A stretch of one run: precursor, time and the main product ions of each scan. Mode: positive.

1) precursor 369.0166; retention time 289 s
247.928 / 100
348.005 / 45
339.011 / 38
297.743 / 31
357.996 / 29
306.999 / 24
311.947 / 23
348.672 / 23
356.952 / 23
212.919 / 22

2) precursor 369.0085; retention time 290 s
247.933 / 100
297.993 / 82
298.989 / 82
313.944 / 68
327.397 / 66
352.996 / 66
318.994 / 61
183.954 / 57
272.227 / 57
331.951 / 55

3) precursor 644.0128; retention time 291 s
644.010 / 100
641.008 / 18
602.027 / 7
641.482 / 5
637.985 / 5
248.924 / 4
641.525 / 4
179.154 / 4
248.872 / 4
269.863 / 4

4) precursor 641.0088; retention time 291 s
602.017 / 100
261.124 / 55
331.220 / 48
533.453 / 46
377.117 / 45
510.994 / 45
383.165 / 43
605.232 / 43
298.105 / 42
385.163 / 42

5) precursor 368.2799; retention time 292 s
368.282 / 100
85.029 / 28
81.067 / 7
350.002 / 7
247.930 / 7
83.083 / 6
340.001 / 6
283.132 / 6
360.010 / 6
362.061 / 5

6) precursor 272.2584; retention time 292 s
272.262 / 100
254.249 / 50
256.264 / 13
104.069 / 12
224.937 / 12
177.031 / 11
254.160 / 11
207.949 / 9
253.146 / 9
97.067 / 9

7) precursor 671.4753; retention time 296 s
373.224 / 100
671.476 / 55
337.206 / 24
355.216 / 22
374.225 / 20
641.006 / 10
164.929 / 7
311.165 / 6
255.128 / 6
459.667 / 6

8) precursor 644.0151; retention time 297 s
644.013 / 100
602.023 / 15
641.015 / 11
640.978 / 10
641.767 / 8
228.975 / 7
257.819 / 7
401.185 / 7
124.113 / 7
529.776 / 6

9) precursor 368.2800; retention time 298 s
368.283 / 100
85.026 / 25
144.101 / 7
247.937 / 4
349.999 / 3
91.058 / 3
338.713 / 3
356.862 / 3
352.936 / 3
350.978 / 3

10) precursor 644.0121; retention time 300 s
644.008 / 100
641.004 / 19
641.494 / 7
602.025 / 6
582.021 / 5
455.995 / 3
538.689 / 3
332.150 / 3
225.996 / 3
365.264 / 3

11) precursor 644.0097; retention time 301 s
644.012 / 100
641.006 / 19
602.024 / 17
600.037 / 12
238.072 / 9
367.247 / 8
324.135 / 7
396.957 / 7
292.915 / 6
308.937 / 6

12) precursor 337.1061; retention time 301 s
337.107 / 100
331.216 / 11
107.044 / 10
242.958 / 9
229.939 / 9
312.924 / 8
107.086 / 7
273.968 / 7
272.937 / 7
121.093 / 6

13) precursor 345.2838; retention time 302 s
85.027 / 100
345.284 / 61
285.206 / 21
295.061 / 20
264.961 / 17
343.193 / 15
323.046 / 15
220.110 / 14
320.134 / 14
211.881 / 12

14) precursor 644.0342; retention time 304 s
602.029 / 100
640.997 / 78
500.939 / 33
602.964 / 29
641.546 / 27
488.879 / 25
306.853 / 24
185.955 / 24
561.744 / 20
583.016 / 20

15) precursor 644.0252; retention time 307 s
641.006 / 100
555.585 / 45
582.020 / 44
137.066 / 43
588.931 / 41
318.988 / 39
496.955 / 38
250.161 / 36
326.032 / 34
401.685 / 33

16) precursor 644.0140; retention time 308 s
644.009 / 100
641.005 / 16
602.029 / 10
311.951 / 5
331.953 / 5
594.581 / 4
603.010 / 4
216.169 / 4
360.335 / 4
567.094 / 4

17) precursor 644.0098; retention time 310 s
644.009 / 100
641.002 / 35
641.507 / 10
601.998 / 10
592.093 / 7
605.005 / 6
373.957 / 6
519.198 / 6
159.103 / 5
307.892 / 5

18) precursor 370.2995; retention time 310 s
368.282 / 100
360.010 / 84
349.000 / 63
85.024 / 62
340.019 / 50
232.921 / 45
313.943 / 42
297.982 / 40
212.916 / 38
344.895 / 38

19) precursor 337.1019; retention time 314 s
337.105 / 100
335.222 / 12
328.191 / 7
321.236 / 6
286.210 / 6
313.132 / 6
196.957 / 5
258.068 / 5
251.031 / 4
132.924 / 4

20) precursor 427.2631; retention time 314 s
285.244 / 100
286.246 / 26
408.252 / 16
427.266 / 11
365.203 / 9
151.071 / 7
85.026 / 7
193.191 / 6
254.249 / 6
216.065 / 6

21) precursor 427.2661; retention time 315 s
285.243 / 100
286.245 / 20
254.248 / 15
408.253 / 15
427.270 / 7
337.209 / 5
287.245 / 4
365.208 / 4
83.085 / 3
216.058 / 3

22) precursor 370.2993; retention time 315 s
370.299 / 100
85.030 / 28
264.177 / 24
338.002 / 18
265.950 / 18
268.266 / 18
273.254 / 15
89.021 / 14
151.110 / 14
120.978 / 14

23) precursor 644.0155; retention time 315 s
644.014 / 100
602.032 / 13
641.017 / 10
523.141 / 9
269.958 / 8
83.086 / 7
350.724 / 7
524.621 / 7
579.419 / 7
403.261 / 7

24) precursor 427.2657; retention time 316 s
285.243 / 100
286.248 / 26
427.271 / 25
408.255 / 16
365.209 / 9
254.246 / 9
216.065 / 8
409.254 / 7
95.086 / 5
155.006 / 4

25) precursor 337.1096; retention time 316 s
337.105 / 100
328.186 / 10
201.044 / 9
297.097 / 8
245.911 / 8
129.952 / 8
208.072 / 7
259.084 / 6
276.160 / 6
289.109 / 6

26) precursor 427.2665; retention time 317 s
285.241 / 100
427.269 / 24
408.246 / 21
254.251 / 19
286.246 / 8
256.263 / 6
199.943 / 6
142.028 / 5
384.876 / 4
274.934 / 4

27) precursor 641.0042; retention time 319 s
641.004 / 100
602.017 / 87
455.993 / 34
285.989 / 32
432.981 / 31
623.343 / 31
588.529 / 30
622.031 / 30
584.190 / 29
286.101 / 26

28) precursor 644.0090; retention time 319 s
644.012 / 100
641.003 / 16
641.502 / 7
602.023 / 5
640.334 / 4
197.952 / 4
499.113 / 4
425.258 / 4
201.044 / 3
279.075 / 3

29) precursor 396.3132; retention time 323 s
396.314 / 100
394.297 / 34
394.264 / 27
85.027 / 25
365.191 / 11
235.210 / 10
303.185 / 10
365.216 / 10
183.084 / 10
285.958 / 10

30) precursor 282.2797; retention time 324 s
282.281 / 100
81.071 / 11
135.116 / 8
169.041 / 8
252.265 / 7
105.049 / 6
203.170 / 6
97.995 / 6
216.902 / 6
253.269 / 6

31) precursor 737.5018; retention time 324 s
737.502 / 100
426.076 / 5
177.021 / 4
493.103 / 4
239.179 / 4
418.138 / 4
625.969 / 4
598.178 / 4
99.079 / 3
345.007 / 3

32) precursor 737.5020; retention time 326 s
737.505 / 100
622.020 / 7
308.295 / 5
318.311 / 5
184.075 / 5
527.026 / 5
652.086 / 5
429.350 / 4
671.069 / 4
291.019 / 4

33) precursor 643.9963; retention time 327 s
641.012 / 100
602.010 / 51
561.541 / 37
577.965 / 37
541.975 / 35
187.152 / 33
560.820 / 32
286.997 / 31
417.029 / 29
570.747 / 28

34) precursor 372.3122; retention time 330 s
372.316 / 100
85.027 / 80
247.931 / 64
358.020 / 33
370.294 / 33
278.221 / 33
298.683 / 28
313.239 / 28
304.738 / 27
245.875 / 26

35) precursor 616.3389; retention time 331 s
245.937 / 100
540.005 / 58
243.942 / 52
287.947 / 47
393.972 / 43
246.922 / 43
267.939 / 38
247.933 / 38
475.993 / 34
331.956 / 28

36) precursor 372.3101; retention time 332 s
372.314 / 100
349.007 / 42
358.015 / 29
370.295 / 18
85.030 / 15
338.995 / 14
247.933 / 12
338.005 / 10
204.975 / 10
327.992 / 9

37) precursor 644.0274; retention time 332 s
641.002 / 100
317.067 / 56
602.031 / 51
212.925 / 41
315.009 / 40
515.626 / 40
580.610 / 40
622.331 / 40
640.340 / 38
97.099 / 34

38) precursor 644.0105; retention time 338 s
644.007 / 100
539.272 / 29
598.301 / 14
641.028 / 13
353.201 / 12
190.950 / 12
467.139 / 11
641.967 / 10
602.052 / 10
621.316 / 9

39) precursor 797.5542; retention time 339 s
795.544 / 100
743.523 / 37
744.525 / 36
355.267 / 35
779.531 / 35
762.542 / 30
354.262 / 23
371.263 / 23
761.549 / 23
353.252 / 20

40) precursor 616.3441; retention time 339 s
540.003 / 100
313.276 / 87
245.937 / 85
616.340 / 77
246.921 / 74
331.955 / 69
413.982 / 68
247.933 / 65
267.940 / 62
558.012 / 61

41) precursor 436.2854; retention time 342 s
436.287 / 100
299.260 / 28
417.256 / 17
264.270 / 13
282.272 / 10
406.704 / 10
94.075 / 9
418.272 / 9
335.012 / 8
123.118 / 8

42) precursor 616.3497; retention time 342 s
540.000 / 100
289.943 / 96
245.938 / 92
267.941 / 84
331.954 / 84
393.973 / 81
243.939 / 73
475.998 / 73
246.920 / 71
247.934 / 66

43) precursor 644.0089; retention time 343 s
644.018 / 100
616.310 / 11
558.295 / 11
557.259 / 10
539.278 / 8
190.954 / 7
580.317 / 7
338.331 / 7
164.924 / 6
622.038 / 6

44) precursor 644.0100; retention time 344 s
644.014 / 100
539.274 / 21
580.292 / 14
172.942 / 13
598.311 / 12
540.272 / 12
190.955 / 11
557.285 / 10
575.301 / 9
640.997 / 9

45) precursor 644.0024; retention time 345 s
644.008 / 100
557.281 / 22
539.266 / 21
190.954 / 17
154.930 / 14
213.971 / 11
136.918 / 10
540.263 / 9
600.300 / 9
598.303 / 8

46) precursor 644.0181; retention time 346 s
644.010 / 100
557.285 / 21
539.279 / 20
317.067 / 13
558.303 / 9
195.960 / 8
213.967 / 7
641.003 / 6
154.932 / 6
602.026 / 6

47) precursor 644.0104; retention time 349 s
644.007 / 100
539.263 / 40
557.281 / 25
558.295 / 23
642.362 / 15
521.259 / 14
593.305 / 14
154.929 / 14
172.942 / 13
195.960 / 13

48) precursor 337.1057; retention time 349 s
337.104 / 100
331.218 / 11
136.086 / 10
263.113 / 9
175.006 / 8
284.941 / 8
146.859 / 7
319.323 / 7
222.099 / 7
251.044 / 7

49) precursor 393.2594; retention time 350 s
393.264 / 100
349.008 / 21
163.005 / 12
310.155 / 12
345.193 / 11
369.015 / 11
136.918 / 10
360.012 / 10
111.866 / 9
334.005 / 9

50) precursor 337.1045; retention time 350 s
337.102 / 100
335.224 / 13
159.125 / 8
158.026 / 7
301.144 / 7
249.178 / 7
263.077 / 6
133.060 / 6
224.947 / 6
265.058 / 6

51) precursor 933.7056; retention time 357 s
355.216 / 100
635.457 / 91
337.206 / 50
636.459 / 36
356.219 / 21
373.226 / 11
338.209 / 11
319.195 / 10
343.222 / 8
261.102 / 7

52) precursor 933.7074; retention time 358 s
355.216 / 100
635.457 / 89
337.206 / 50
636.460 / 35
356.219 / 19
343.223 / 12
319.196 / 10
373.226 / 9
338.209 / 9
261.101 / 8

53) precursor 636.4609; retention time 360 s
355.215 / 100
337.206 / 78
636.458 / 32
356.218 / 24
338.210 / 17
261.101 / 14
319.197 / 14
373.229 / 8
243.091 / 5
359.209 / 4

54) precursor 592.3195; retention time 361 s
301.155 / 100
180.103 / 34
303.168 / 34
302.157 / 13
299.140 / 9
466.230 / 8
273.160 / 5
255.113 / 5
343.163 / 4
124.078 / 4

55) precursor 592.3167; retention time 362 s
301.155 / 100
180.103 / 39
303.168 / 35
302.159 / 31
466.237 / 18
299.141 / 14
304.176 / 6
124.074 / 5
589.297 / 5
273.160 / 4

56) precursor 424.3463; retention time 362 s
424.342 / 100
85.028 / 27
355.215 / 6
144.099 / 5
121.103 / 4
149.130 / 4
422.239 / 3
422.322 / 3
356.218 / 3
229.118 / 3

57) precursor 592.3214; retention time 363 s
301.154 / 100
303.168 / 35
180.103 / 34
466.238 / 16
302.156 / 16
592.321 / 10
304.177 / 7
590.313 / 6
299.136 / 6
273.162 / 5

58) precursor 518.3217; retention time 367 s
518.327 / 100
459.250 / 40
184.073 / 39
275.153 / 33
515.316 / 32
104.108 / 26
516.318 / 23
457.321 / 16
460.254 / 14
293.167 / 11

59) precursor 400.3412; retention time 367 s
400.345 / 100
85.027 / 25
398.327 / 16
247.933 / 12
201.188 / 11
275.152 / 9
356.992 / 8
258.118 / 7
341.282 / 7
256.133 / 7

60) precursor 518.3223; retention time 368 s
518.324 / 100
459.244 / 60
515.323 / 56
104.105 / 45
184.073 / 35
516.326 / 19
86.094 / 13
313.270 / 11
460.255 / 10
275.160 / 9

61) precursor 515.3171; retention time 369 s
515.316 / 100
459.250 / 62
104.107 / 42
86.099 / 18
313.274 / 18
460.251 / 13
240.099 / 10
334.817 / 10
140.071 / 9
435.351 / 9

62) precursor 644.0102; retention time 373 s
644.017 / 100
207.001 / 12
317.064 / 12
602.012 / 10
105.110 / 7
217.094 / 7
236.903 / 7
363.132 / 7
150.062 / 7
192.888 / 6

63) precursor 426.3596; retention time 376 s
426.361 / 100
424.345 / 80
85.028 / 24
357.222 / 9
303.189 / 8
387.200 / 8
375.234 / 8
409.218 / 8
85.005 / 7
132.092 / 6

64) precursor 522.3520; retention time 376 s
522.354 / 100
184.073 / 57
104.104 / 33
341.301 / 25
476.240 / 12
520.343 / 12
519.330 / 10
283.264 / 8
513.259 / 8
252.267 / 8

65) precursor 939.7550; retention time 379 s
639.488 / 100
357.232 / 48
339.222 / 45
640.490 / 43
375.242 / 18
345.238 / 12
321.211 / 12
340.224 / 10
641.494 / 9
358.236 / 9

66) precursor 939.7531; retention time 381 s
639.488 / 100
640.491 / 40
357.231 / 32
339.221 / 32
375.243 / 14
641.490 / 9
321.211 / 7
358.234 / 6
340.225 / 6
345.239 / 5

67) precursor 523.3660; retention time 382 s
184.074 / 100
372.243 / 72
372.747 / 31
347.235 / 27
104.107 / 23
347.737 / 22
196.111 / 20
335.195 / 15
504.340 / 13
317.178 / 10

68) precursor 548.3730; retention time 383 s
372.242 / 100
372.748 / 34
149.015 / 18
335.194 / 15
261.216 / 13
372.708 / 11
506.532 / 11
154.941 / 11
318.191 / 11
467.264 / 11

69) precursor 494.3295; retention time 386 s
184.074 / 100
104.109 / 95
313.289 / 40
353.306 / 39
287.146 / 32
485.839 / 28
492.247 / 28
335.187 / 25
303.185 / 23
86.094 / 22

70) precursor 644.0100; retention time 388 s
644.007 / 100
446.939 / 12
538.512 / 11
90.973 / 9
595.147 / 9
286.983 / 8
434.212 / 8
153.052 / 8
191.930 / 8
84.076 / 7

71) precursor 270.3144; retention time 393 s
270.317 / 100
164.144 / 7
123.117 / 7
99.081 / 6
230.144 / 6
253.175 / 5
251.152 / 5
96.087 / 5
192.069 / 5
192.889 / 4

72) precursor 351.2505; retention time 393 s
351.255 / 100
191.057 / 7
233.138 / 7
311.727 / 7
292.176 / 6
318.001 / 6
333.229 / 6
284.217 / 5
328.998 / 5
349.198 / 5

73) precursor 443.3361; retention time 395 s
443.336 / 100
299.195 / 23
441.369 / 21
135.114 / 19
301.250 / 18
201.163 / 16
191.181 / 14
230.199 / 13
317.203 / 13
413.729 / 12

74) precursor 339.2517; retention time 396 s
339.249 / 100
337.101 / 51
337.243 / 14
337.213 / 7
293.210 / 6
227.092 / 4
317.087 / 4
165.165 / 4
217.004 / 4
294.219 / 4

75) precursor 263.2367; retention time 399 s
263.239 / 100
95.086 / 21
175.144 / 16
97.099 / 15
121.103 / 14
93.072 / 13
84.051 / 10
110.074 / 8
135.116 / 8
163.154 / 8

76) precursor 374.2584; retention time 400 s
374.259 / 100
337.206 / 25
243.146 / 12
167.022 / 10
95.086 / 9
149.012 / 8
131.002 / 7
112.027 / 5
263.237 / 5
97.099 / 4

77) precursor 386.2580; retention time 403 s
386.256 / 100
328.273 / 13
130.998 / 12
209.113 / 12
193.119 / 11
361.197 / 11
84.080 / 11
147.048 / 10
206.093 / 10
200.107 / 9

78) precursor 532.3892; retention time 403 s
532.393 / 100
374.758 / 26
356.768 / 21
374.223 / 17
374.250 / 15
337.208 / 14
252.081 / 14
355.708 / 12
177.164 / 12
516.187 / 12

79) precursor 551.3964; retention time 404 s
374.259 / 100
374.760 / 37
337.204 / 28
375.263 / 10
206.126 / 8
131.002 / 8
149.012 / 6
197.120 / 6
394.775 / 5
338.208 / 5

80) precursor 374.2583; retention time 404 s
374.258 / 100
337.204 / 33
149.013 / 11
263.238 / 10
131.001 / 8
95.083 / 6
338.206 / 6
319.194 / 6
81.070 / 5
206.125 / 5

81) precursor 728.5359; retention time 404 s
377.267 / 100
374.259 / 43
551.397 / 22
374.759 / 21
378.270 / 17
551.900 / 14
337.205 / 11
552.401 / 6
375.261 / 6
319.196 / 4

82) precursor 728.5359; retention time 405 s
377.267 / 100
374.258 / 41
551.399 / 21
374.760 / 20
378.270 / 16
551.899 / 14
337.206 / 10
552.401 / 5
375.260 / 5
319.195 / 2

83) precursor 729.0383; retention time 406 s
377.267 / 100
374.259 / 37
378.271 / 17
551.397 / 16
374.760 / 16
551.898 / 12
337.206 / 7
375.261 / 4
552.400 / 3
319.190 / 2

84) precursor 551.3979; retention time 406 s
374.259 / 100
374.761 / 74
337.206 / 31
375.261 / 18
206.126 / 12
149.012 / 9
319.193 / 9
243.146 / 6
338.210 / 5
355.218 / 5

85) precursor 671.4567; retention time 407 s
335.191 / 100
671.451 / 77
317.179 / 73
337.205 / 64
336.193 / 14
318.181 / 14
319.199 / 8
355.214 / 7
338.208 / 7
394.232 / 6

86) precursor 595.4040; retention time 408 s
335.190 / 100
317.179 / 60
336.193 / 22
318.182 / 10
358.208 / 3
319.188 / 2
353.201 / 2
284.122 / 2
595.412 / 2
574.500 / 2

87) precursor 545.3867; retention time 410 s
335.189 / 100
140.068 / 42
317.180 / 35
318.183 / 12
146.981 / 12
336.190 / 9
335.144 / 7
358.200 / 6
339.182 / 5
522.004 / 5

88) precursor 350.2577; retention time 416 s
350.258 / 100
112.028 / 52
231.143 / 32
331.215 / 25
313.207 / 19
121.036 / 14
223.048 / 12
241.056 / 11
149.015 / 9
167.022 / 8

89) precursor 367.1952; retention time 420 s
367.195 / 100
365.141 / 22
331.215 / 14
365.116 / 14
249.185 / 11
145.033 / 10
149.136 / 10
129.063 / 9
305.141 / 8
349.161 / 8

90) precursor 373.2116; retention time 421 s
373.213 / 100
350.761 / 17
350.252 / 15
313.216 / 7
348.702 / 7
370.773 / 7
149.011 / 7
351.260 / 7
349.010 / 6
176.155 / 6

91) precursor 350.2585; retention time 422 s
350.258 / 100
331.217 / 37
149.011 / 20
112.028 / 13
314.278 / 13
231.142 / 12
313.272 / 10
313.207 / 10
223.050 / 8
109.100 / 8

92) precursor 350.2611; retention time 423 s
350.258 / 100
331.215 / 21
112.027 / 13
231.138 / 9
313.275 / 7
95.084 / 7
149.010 / 6
223.040 / 6
313.205 / 6
332.216 / 5

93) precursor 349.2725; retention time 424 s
349.271 / 100
331.210 / 8
149.013 / 6
239.236 / 6
313.272 / 3
324.244 / 3
315.253 / 3
231.146 / 3
347.342 / 3
194.105 / 2

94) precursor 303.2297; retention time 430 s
303.231 / 100
217.008 / 9
246.232 / 8
153.042 / 6
285.031 / 5
301.185 / 5

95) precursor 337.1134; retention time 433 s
83.085 / 100
247.237 / 81
142.998 / 70
185.013 / 67
189.015 / 67
123.049 / 65
199.008 / 62
201.000 / 52
124.991 / 51
233.003 / 51

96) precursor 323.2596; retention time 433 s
323.259 / 100
263.240 / 15
135.114 / 13
321.241 / 12
199.176 / 7
249.195 / 7
125.134 / 7
163.162 / 6
166.984 / 6
95.084 / 5

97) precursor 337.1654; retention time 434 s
189.003 / 100
140.983 / 95
209.079 / 84
237.091 / 82
273.140 / 75
203.006 / 73
191.005 / 70
229.027 / 70
143.000 / 68
109.099 / 64

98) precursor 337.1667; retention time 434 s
337.164 / 100
185.010 / 74
189.005 / 67
335.171 / 62
292.262 / 42
129.999 / 34
270.852 / 33
140.998 / 32
174.991 / 32
116.961 / 30

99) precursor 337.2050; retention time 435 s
174.992 / 100
337.205 / 85
332.152 / 38
223.081 / 35
144.993 / 31
176.963 / 31
179.070 / 31
132.994 / 30
141.070 / 30
190.008 / 30

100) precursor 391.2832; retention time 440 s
391.282 / 100
165.025 / 10
363.221 / 9
337.106 / 7
389.251 / 7
307.002 / 7
91.053 / 6
239.050 / 6
208.946 / 5
264.264 / 5

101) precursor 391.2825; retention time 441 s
391.282 / 100
345.206 / 13
345.180 / 11
363.226 / 7
303.221 / 7
244.033 / 6
373.346 / 6
373.377 / 6
334.165 / 6
95.082 / 6

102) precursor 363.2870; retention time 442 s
363.290 / 100
352.281 / 12
229.045 / 10
304.951 / 10
289.267 / 9
162.003 / 8
195.090 / 8
212.023 / 8
213.047 / 8
215.007 / 8

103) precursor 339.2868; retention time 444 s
339.289 / 100
337.104 / 42
337.271 / 18
263.242 / 7
99.116 / 7
109.102 / 7
246.228 / 6
337.209 / 6
123.120 / 5
111.114 / 5

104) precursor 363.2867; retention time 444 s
363.283 / 100
263.166 / 7
361.273 / 6
325.215 / 6
112.993 / 5
355.205 / 5
85.104 / 5
163.156 / 5
265.074 / 5
226.080 / 5

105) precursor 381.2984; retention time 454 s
381.297 / 100
357.196 / 11
339.184 / 4
338.347 / 4
189.002 / 3
379.334 / 3
191.004 / 2
379.280 / 2
203.021 / 2
359.189 / 2

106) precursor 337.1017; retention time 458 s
337.105 / 100
83.083 / 12
223.161 / 7
191.992 / 7
214.085 / 7
130.025 / 7
211.019 / 5
214.057 / 5
309.903 / 5
156.132 / 5

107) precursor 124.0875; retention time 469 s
124.086 / 100
115.963 / 6

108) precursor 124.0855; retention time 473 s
124.087 / 100
115.965 / 14
115.948 / 6
92.949 / 4

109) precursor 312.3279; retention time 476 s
312.328 / 100
149.062 / 7
88.077 / 6
111.126 / 4
270.962 / 4
214.881 / 2
310.307 / 2

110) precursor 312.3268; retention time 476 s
312.323 / 100
88.075 / 14
184.887 / 11
238.073 / 11
303.131 / 10
244.849 / 9
107.968 / 8
149.040 / 8
95.096 / 8
179.174 / 8

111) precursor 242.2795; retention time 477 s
242.283 / 100
95.083 / 11
82.944 / 10
85.099 / 9
216.122 / 6
111.122 / 5

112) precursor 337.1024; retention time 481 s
337.106 / 100
317.290 / 24
335.301 / 15
335.178 / 7
318.302 / 5
123.090 / 5
258.861 / 5
333.119 / 4
138.083 / 4
276.268 / 4

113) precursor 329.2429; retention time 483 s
329.242 / 100
286.281 / 14
304.296 / 10
201.054 / 9
202.188 / 9
140.071 / 8
184.178 / 8
176.086 / 7
269.264 / 7
149.059 / 7

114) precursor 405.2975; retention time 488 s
405.298 / 100
163.040 / 17
264.273 / 16
137.060 / 14
184.065 / 12
203.023 / 9
238.877 / 8
319.156 / 8
403.358 / 7
399.303 / 7

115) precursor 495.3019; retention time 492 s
495.295 / 100
322.347 / 14
359.013 / 9
405.233 / 9
124.995 / 8
240.924 / 8
135.115 / 8
321.238 / 8
429.050 / 8
390.337 / 7

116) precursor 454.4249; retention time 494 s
436.415 / 100
454.421 / 55
184.134 / 53
437.424 / 34
138.127 / 24
270.315 / 24
166.120 / 12
264.270 / 9
436.350 / 9
268.296 / 9

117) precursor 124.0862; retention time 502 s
124.087 / 100
122.055 / 2
116.972 / 1

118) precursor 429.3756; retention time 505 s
226.952 / 100
427.292 / 84
214.989 / 74
393.348 / 70
411.378 / 67
185.136 / 61
277.187 / 58
233.241 / 53
184.887 / 51
81.070 / 49

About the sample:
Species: Homo sapiens
MS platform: impact
Time: day 2
Extract: ethanol-water (9:1)
Clinical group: healthy
Method: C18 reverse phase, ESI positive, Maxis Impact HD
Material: feces
Title: Malawi Legume Study
Tags: Stool, metabolomics
